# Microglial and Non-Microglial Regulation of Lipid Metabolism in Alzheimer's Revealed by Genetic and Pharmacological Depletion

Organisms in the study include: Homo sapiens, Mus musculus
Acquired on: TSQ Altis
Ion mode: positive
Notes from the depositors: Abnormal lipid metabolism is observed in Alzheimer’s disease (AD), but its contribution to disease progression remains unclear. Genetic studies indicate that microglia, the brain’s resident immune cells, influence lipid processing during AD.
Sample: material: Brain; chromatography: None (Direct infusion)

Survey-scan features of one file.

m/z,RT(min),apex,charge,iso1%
883.1,0.81,4.3e5,-,-
928.9,0.81,4.1e5,-,-
909.4,0.81,4.0e5,-,-
609.2,0.81,3.9e5,-,-
915.2,0.81,3.8e5,-,-
885.4,0.81,3.6e5,-,-
908.5,0.81,3.5e5,-,-
703.5,0.82,7.1e5,-,-
705.5,0.82,7.0e5,-,-
553.2,0.82,7.0e5,-,-
762.1,0.82,4.8e5,-,-
707.1,0.82,4.0e5,-,-
645.1,0.82,3.7e5,-,-
716.3,0.82,3.6e5,-,-
918.5,0.82,3.6e5,-,-
720.3,0.82,3.6e5,-,-
723.5,0.83,8.5e5,-,-
854.5,0.83,8.1e5,1,41
851.6,0.83,7.6e5,-,-
528.1,0.83,6.5e5,-,-
762.5,0.83,6.4e5,-,-
853.5,0.83,5.0e5,-,-
942.8,0.83,4.0e5,-,-
557.1,0.83,3.9e5,-,-
922.6,0.83,3.9e5,-,-
691.6,0.83,3.8e5,-,-
620.5,0.83,3.8e5,-,-
660.5,0.83,3.7e5,-,-
622.6,0.83,3.6e5,-,-
653.8,0.83,3.6e5,-,-
882.1,0.83,3.6e5,-,-
603.7,0.83,3.5e5,-,-
645.6,0.83,3.5e5,-,-
633.8,0.84,5.2e5,-,-
896.5,0.84,4.3e5,-,-
719.4,0.84,4.0e5,-,-
894.2,0.84,3.7e5,-,-
727.2,0.84,3.7e5,-,-
556.4,0.84,3.6e5,-,-
591.9,0.84,3.5e5,-,-
